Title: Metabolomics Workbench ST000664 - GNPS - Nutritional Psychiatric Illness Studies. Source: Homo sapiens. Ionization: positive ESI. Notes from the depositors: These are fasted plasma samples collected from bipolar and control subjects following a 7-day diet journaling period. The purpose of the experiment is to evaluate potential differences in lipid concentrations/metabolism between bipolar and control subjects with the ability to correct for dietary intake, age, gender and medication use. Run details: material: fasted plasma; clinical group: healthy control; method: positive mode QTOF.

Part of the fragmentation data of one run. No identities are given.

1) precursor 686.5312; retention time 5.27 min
686.5213 (16) 675.5423 (100) 657.5380 (6) 645.2891 (9) 638.4445 (56) 514.4548 (38) 492.4825 (9) 474.4641 (6) 184.0721 (64) 146.9791 (1) 86.0993 (1)

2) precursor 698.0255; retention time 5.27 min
698.0314 (7) 695.3247 (3) 639.4560 (19) 638.4464 (100) 515.4620 (9) 514.4576 (62) 280.2566 (3) 146.9812 (3) 86.0976 (1)

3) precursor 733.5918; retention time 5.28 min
733.5858 (15) 675.5417 (100) 657.5193 (1) 184.0730 (27)

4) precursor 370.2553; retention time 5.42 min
370.2595 (100) 361.2534 (27) 355.2553 (1) 353.3599 (2) 294.2156 (1) 262.2543 (19) 252.1532 (3) 242.1430 (1) 240.0292 (4) 239.1436 (2) 184.0779 (1) 180.9538 (5) 166.0666 (1) 162.9693 (1) 162.9464 (20) 136.9317 (3) 120.9374 (1) 118.9197 (3) 105.0776 (1) 104.1048 (1) 95.0893 (3) 86.0991 (4) 81.0714 (2) 79.0522 (1) 59.0604 (1) 58.0754 (1)

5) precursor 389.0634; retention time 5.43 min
389.0647 (6) 371.0555 (19) 329.0100 (3) 195.0361 (100) 152.9908 (2) 134.9788 (4) 116.9684 (24)

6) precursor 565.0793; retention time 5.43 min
565.0770 (15) 371.2661 (1) 371.0542 (100) 353.0460 (3) 329.0039 (9) 310.9973 (4) 295.0083 (2) 286.9478 (2) 268.9503 (3) 195.0368 (25) 116.9686 (2)

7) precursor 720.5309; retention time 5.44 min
720.5302 (100) 718.2542 (2) 718.2163 (2) 690.9993 (8) 680.4622 (3) 680.4463 (5) 680.4285 (3) 621.3751 (4) 621.3395 (33) 540.4865 (1) 518.5090 (4) 518.4959 (5) 500.4921 (6) 500.4681 (5) 337.1960 (1) 280.2657 (1) 185.0743 (1) 184.0736 (10) 100.1126 (1)

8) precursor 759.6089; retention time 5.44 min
701.5575 (100) 683.5398 (1) 185.0755 (2) 184.0735 (45)

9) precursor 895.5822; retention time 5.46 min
895.5818 (19) 725.5588 (1) 724.5391 (1) 723.5385 (2) 723.5167 (1) 701.5568 (100) 699.3005 (1) 184.0742 (20)

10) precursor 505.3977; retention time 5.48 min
505.4002 (100) 463.3994 (6) 463.3812 (1) 445.3672 (10) 311.2533 (5) 237.0832 (4) 195.0440 (3) 195.0331 (1) 165.0911 (3) 59.0629 (55)

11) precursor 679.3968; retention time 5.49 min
621.3550 (21) 621.3323 (10) 185.0827 (5) 185.0735 (11) 184.0743 (100) 59.0625 (34)

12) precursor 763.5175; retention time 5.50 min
763.5096 (100) 746.5186 (32) 732.5178 (32) 724.5544 (13) 723.5479 (30) 705.5310 (61) 705.5019 (56) 680.4512 (15) 665.4742 (11) 664.4980 (7) 664.4816 (48) 540.4761 (30) 464.2717 (6) 424.4279 (39) 398.4089 (11) 185.0766 (3) 184.0726 (46) 111.0951 (24) 59.0626 (7)

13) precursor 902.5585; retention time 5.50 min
885.5530 (14) 625.5194 (100) 339.2964 (2) 339.2780 (2)

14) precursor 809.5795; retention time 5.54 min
809.5726 (100) 807.0078 (1) 792.5753 (2) 792.5430 (2) 792.4799 (1) 779.5472 (1) 778.4913 (1) 750.5007 (1) 724.5883 (1) 724.5416 (26) 723.5200 (1) 711.5753 (2) 711.5433 (2) 665.4960 (3) 665.4683 (5) 665.4504 (2) 664.4803 (1) 644.4370 (1) 643.4208 (1) 626.5046 (1) 615.1917 (1) 579.5433 (7) 579.5200 (3) 575.4998 (5) 541.4709 (3) 540.4857 (1) 540.4590 (1) 470.3633 (14) 469.3658 (14) 363.0748 (2) 185.0744 (2) 184.0730 (7)

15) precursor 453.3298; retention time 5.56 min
453.3333 (100) 435.3901 (2) 435.3703 (19) 417.3752 (1) 411.1761 (7) 259.0636 (18) 240.1489 (3) 239.1472 (2) 217.0217 (1) 187.0368 (20) 59.0645 (1)

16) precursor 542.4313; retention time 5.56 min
542.4285 (100) 525.4194 (1) 525.3462 (9) 507.3279 (25) 501.3449 (1) 329.2075 (2) 243.0204 (1) 237.0435 (3) 235.0278 (15) 225.0097 (8) 165.0858 (4) 114.0671 (37)

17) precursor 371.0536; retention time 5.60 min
371.0521 (100) 361.7561 (8) 329.0037 (24) 310.9941 (11) 295.0025 (4) 293.0037 (4) 268.9483 (11) 268.2660 (13) 265.2639 (2) 252.9617 (1) 195.0373 (85) 180.9539 (2) 162.9448 (5) 159.0206 (2) 134.9819 (3) 130.9824 (2) 118.9868 (1) 118.9211 (1) 116.9683 (40) 111.0444 (2) 88.9385 (2) 59.0636 (15)

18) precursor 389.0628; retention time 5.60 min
389.0648 (7) 371.0558 (20) 329.0110 (2) 195.0365 (100) 152.9892 (2) 134.9785 (4) 116.9687 (25)

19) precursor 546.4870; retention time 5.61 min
466.4283 (6) 100.1125 (100) 89.0608 (8) 83.0845 (17)

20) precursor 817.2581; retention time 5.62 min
817.2559 (100) 800.5307 (2) 800.5123 (3) 759.5829 (4) 759.5497 (2) 744.4636 (6) 712.5700 (3) 623.1624 (1) 564.3242 (2) 470.2063 (2) 219.1749 (5) 195.0390 (3) 184.0724 (2) 179.1133 (3) 59.0622 (11)

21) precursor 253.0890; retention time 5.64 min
253.0883 (13) 195.0365 (100) 152.9886 (3) 134.9802 (4) 116.9684 (59) 114.9525 (3) 88.9372 (2) 59.0630 (36)

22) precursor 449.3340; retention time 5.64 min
431.4084 (24) 431.3801 (34) 346.9185 (5) 254.0956 (9) 195.0391 (20) 166.0928 (11) 59.0620 (100)

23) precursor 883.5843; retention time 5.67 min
852.5188 (1) 825.6068 (2) 823.5208 (3) 823.4739 (2) 776.5090 (1) 711.5409 (2) 689.5585 (100) 184.0741 (19)

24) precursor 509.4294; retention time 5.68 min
509.4284 (100) 491.4748 (20) 451.3896 (11) 451.3624 (20) 448.9960 (22) 383.0526 (4) 373.3108 (2) 315.1696 (4) 263.2519 (6) 262.2587 (11) 233.1478 (5) 221.1552 (6) 195.0430 (13) 59.0631 (42) 57.0698 (2)

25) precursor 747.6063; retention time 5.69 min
747.5975 (100) 742.5421 (2) 730.5378 (3) 729.5923 (5) 689.5569 (63) 491.3526 (4) 465.3394 (1) 447.3366 (1) 250.2519 (1) 184.0733 (50) 124.9984 (2) 86.0981 (1)

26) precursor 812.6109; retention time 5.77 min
795.5729 (1) 794.6023 (3) 754.5340 (100) 752.4952 (1) 627.5339 (4) 185.0245 (1) 184.0733 (18)

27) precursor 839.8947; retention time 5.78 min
822.5599 (2) 806.4960 (3) 781.5524 (100) 780.5515 (12) 754.5214 (2) 753.5137 (1) 752.5203 (2) 739.4894 (1) 579.5348 (9) 185.0742 (3) 184.0747 (15)

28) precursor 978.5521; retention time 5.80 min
808.5109 (2) 784.6120 (2) 784.5806 (8) 195.0366 (100) 134.9837 (1) 116.9712 (4)

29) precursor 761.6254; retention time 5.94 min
761.6215 (14) 703.5719 (100) 685.5569 (1) 184.0739 (29)

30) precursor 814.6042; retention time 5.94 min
814.6006 (20) 756.5513 (100) 629.5386 (3) 184.0736 (13)
